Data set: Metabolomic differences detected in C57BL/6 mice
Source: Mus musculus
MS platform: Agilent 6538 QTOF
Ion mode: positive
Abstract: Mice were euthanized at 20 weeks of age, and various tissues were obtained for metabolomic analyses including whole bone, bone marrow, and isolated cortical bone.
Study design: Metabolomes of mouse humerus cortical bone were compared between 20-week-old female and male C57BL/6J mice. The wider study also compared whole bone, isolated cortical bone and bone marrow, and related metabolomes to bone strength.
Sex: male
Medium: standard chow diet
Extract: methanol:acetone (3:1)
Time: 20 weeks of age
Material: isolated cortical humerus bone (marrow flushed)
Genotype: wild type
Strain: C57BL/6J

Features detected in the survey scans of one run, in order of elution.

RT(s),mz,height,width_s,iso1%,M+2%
1386,295.936,1.3e3,38,-,-
1386,198.993,1.2e3,74,-,-
1386,126.973,1.2e3,15,-,-
1386,203.061,1.2e3,33,-,-
1387,336.918,6.8e3,11,-,-
1387,139.104,5.6e3,18,-,-
1387,379.913,2.3e3,65,-,-
1387,682.794,2.2e3,57,-,-
1387,750.783,2.2e3,86,-,-
1387,981.763,1.7e3,78,-,-
1387,1200.688,1.5e3,11,-,-
1387,449.352,1.3e3,93,-,-
1387,163.130,1.3e3,14,-,-
1387,528.902,1.3e3,20,-,-
1387,1092.727,1.2e3,14,-,-
1389,556.856,6.3e3,38,-,-
1389,830.796,2.7e3,78,-,-
1389,886.757,2.0e3,79,-,-
1389,291.116,1.7e3,38,-,-
1389,165.135,1.1e3,5,-,-
1390,1006.754,2.6e3,71,-,-
1390,678.892,1.7e3,15,-,-
1390,499.901,1.5e3,25,-,-
1390,641.833,1.4e3,11,-,-
1390,888.765,1.4e3,33,-,-
1390,548.826,1.4e3,8,-,-
1390,113.105,1.3e3,8,-,-
1390,1102.736,1.1e3,29,-,-
1391,404.905,6.2e3,59,-,-
1391,792.749,1.2e3,20,-,-
1393,734.812,2.2e3,56,-,-
1393,990.786,2.0e3,80,-,-
1393,1090.717,1.5e3,89,-,-
1393,399.305,1.3e3,63,-,-
1393,1033.776,1.1e3,53,-,-
1394,120.983,7.4e3,18,-,-
1394,870.784,2.4e3,74,-,-
1394,355.279,1.3e3,30,-,-
1394,300.983,1.2e3,33,-,-
1394,596.894,1.1e3,25,-,-
1395,213.144,2.3e3,10,-,-
1395,802.797,2.2e3,48,-,-
1395,228.949,1.9e3,29,-,-
1395,343.216,1.3e3,46,-,-
1395,720.879,1.2e3,18,-,-
1395,1280.726,1.2e3,8,-,-
1395,1169.743,1.1e3,52,-,-
1397,404.912,6.1e3,57,-,-
1397,369.258,1.6e3,8,-,-
1397,820.772,1.5e3,52,-,-
1397,965.783,1.3e3,15,-,-
1397,860.737,1.3e3,29,-,-
1397,746.881,1.3e3,31,-,-
1397,1252.701,1.3e3,40,83,-
1397,956.744,1.1e3,16,-,-
1398,540.887,7.8e3,10,-,-
1398,352.890,7.1e3,106,-,-
1398,760.812,7.0e3,91,34,-
1398,295.147,2.7e3,12,-,-
1398,490.861,2.3e3,91,-,-
1398,651.855,2.3e3,33,-,-
1398,354.892,2.2e3,37,-,-
1398,1126.761,1.7e3,46,-,-
1398,641.825,1.6e3,8,-,-
1398,240.230,1.5e3,22,-,-
1398,1008.789,1.2e3,59,-,-
1399,666.822,2.8e3,41,-,-
1399,1100.746,2.6e3,83,54,-
1399,1074.742,2.0e3,79,-,-
1399,922.801,1.8e3,86,-,-
1399,1314.733,1.8e3,59,-,-
1399,897.791,1.6e3,20,-,-
1399,610.902,1.5e3,40,-,-
1399,913.765,1.3e3,10,-,-
1399,242.277,1.2e3,34,-,-
1401,336.918,7.9e3,41,-,-
1401,676.854,7.8e3,69,-,-
1401,692.827,7.5e3,89,-,-
1401,116.102,3.2e3,49,-,-
1401,829.814,1.5e3,8,-,-
1401,1304.707,1.4e3,69,-,-
1401,1278.706,1.4e3,68,-,-
1401,596.886,1.3e3,11,-,-
1401,1226.689,1.2e3,52,-,-
1401,1116.745,1.2e3,20,-,-
1402,624.837,6.5e3,97,-,-
1402,488.867,6.5e3,104,-,-
1402,104.954,3.9e3,14,-,-
1402,854.815,2.6e3,84,-,-
1402,462.862,1.8e3,37,-,-
1402,804.838,1.4e3,15,-,-
1402,170.959,1.2e3,22,-,-
1404,896.786,6.1e3,64,-,-
1404,812.830,3.2e3,76,-,-
1404,1032.760,3.1e3,75,-,-
1404,948.803,2.8e3,80,-,-
1404,1246.746,2.4e3,61,-,-
1404,1168.732,2.2e3,74,-,-
1404,213.139,2.1e3,14,-,-
1404,462.870,1.8e3,16,-,-
1404,682.803,1.6e3,14,-,-
1404,1022.733,1.6e3,75,-,-
1404,650.852,1.4e3,25,-,-
1404,868.838,1.4e3,53,-,-
1404,980.756,1.3e3,61,-,-
1404,1210.711,1.3e3,56,-,-
1404,1043.790,1.2e3,42,-,-
1404,1170.733,1.1e3,18,-,-
1405,828.802,5.6e3,53,-,-
1405,1178.760,3.5e3,57,-,-
1405,198.121,3.2e3,7,-,-
1405,880.815,2.7e3,89,-,-
1405,161.013,2.2e3,40,-,-
1405,1059.775,2.0e3,76,-,-
1405,872.818,1.9e3,40,-,-
1405,1058.772,1.5e3,71,-,-
1405,172.089,1.3e3,19,-,-
1406,176.141,4.0e3,16,-,-
1406,1110.774,3.8e3,69,39,-
1406,422.875,3.6e3,90,-,-
1406,923.803,2.9e3,83,32,-
1406,598.833,2.7e3,10,-,-
1406,269.991,2.1e3,12,-,-
1406,966.770,1.9e3,54,-,-
1406,1195.749,1.6e3,34,-,-
1406,709.819,1.5e3,11,-,-
1406,776.790,1.4e3,18,-,-
1406,1116.726,1.3e3,35,-,-
1406,772.841,1.2e3,15,-,-
1408,472.898,7.7e3,89,-,-
1408,964.772,4.0e3,84,-,-
1408,694.824,2.8e3,83,-,-
1408,1236.719,2.0e3,74,-,-
1408,291.110,1.8e3,8,-,-
1408,1084.775,1.7e3,60,-,-
1408,1152.763,1.7e3,68,-,-
1408,392.930,1.6e3,38,-,-
1408,708.800,1.2e3,52,-,-
1408,1372.698,1.2e3,31,-,-
1409,305.154,5.5e3,61,-,-
1409,898.784,2.5e3,48,-,-
1409,1016.791,2.3e3,53,-,-
1409,213.144,2.3e3,26,-,-
1409,240.224,2.2e3,12,-,-
1409,410.854,1.7e3,12,-,-
1409,1142.728,1.7e3,65,-,-
1409,800.848,1.5e3,27,-,-
1409,1034.760,1.4e3,67,-,-
1409,353.047,1.3e3,19,-,-
1409,677.859,1.2e3,76,-,-
1410,1042.788,4.3e3,86,-,-
1410,991.791,2.1e3,82,-,-
1410,693.834,1.8e3,12,-,-
1410,1382.718,1.7e3,49,-,-
1410,610.902,1.6e3,18,-,-
1410,528.902,1.3e3,40,-,-
1412,499.894,1.5e3,31,-,-
1412,190.039,1.4e3,48,-,-
1412,1102.750,1.2e3,34,-,-
1412,315.187,1.1e3,11,-,-
1413,703.855,2.2e3,67,49,-
1413,1220.748,1.3e3,53,-,-
1413,557.866,1.2e3,19,-,-
1414,762.809,2.9e3,82,-,-
1414,447.901,2.7e3,10,-,-
1414,474.934,2.1e3,80,-,-
1414,149.115,1.6e3,29,-,-
1414,664.874,1.2e3,53,-,-
1414,1018.824,1.2e3,76,-,-
1416,626.838,2.9e3,83,-,-
1416,126.973,2.5e3,23,-,-
1416,240.230,1.7e3,14,-,-
1416,204.053,1.6e3,14,-,-
1416,303.135,1.4e3,72,-,-
1416,641.825,1.4e3,40,-,-
1416,936.822,1.2e3,91,-,-
1417,744.839,4.7e3,42,-,-
1417,651.864,2.2e3,10,-,-
1417,635.874,1.7e3,37,-,-
1417,168.151,1.4e3,26,-,-
1417,570.911,1.2e3,41,-,-
1417,388.935,1.2e3,8,-,-
1417,1144.755,1.2e3,63,-,-
1417,453.164,1.1e3,25,-,-
1419,298.971,2.5e3,10,-,-
1419,839.833,2.2e3,68,59,-
1419,718.845,1.4e3,15,-,-
1420,771.845,2.2e3,57,-,-
1420,693.843,1.7e3,12,-,-
1420,530.847,1.6e3,16,-,-
1420,897.805,1.5e3,15,-,-
1420,732.862,1.5e3,45,-,-
1420,800.857,1.4e3,14,-,-
1421,120.983,7.1e3,8,-,-
1421,369.252,2.0e3,18,-,-
1421,678.901,1.6e3,15,-,-
1421,940.806,1.6e3,33,-,-
1421,1195.742,1.5e3,12,-,-
1421,413.261,1.3e3,15,-,-
1423,734.802,2.1e3,25,-,-
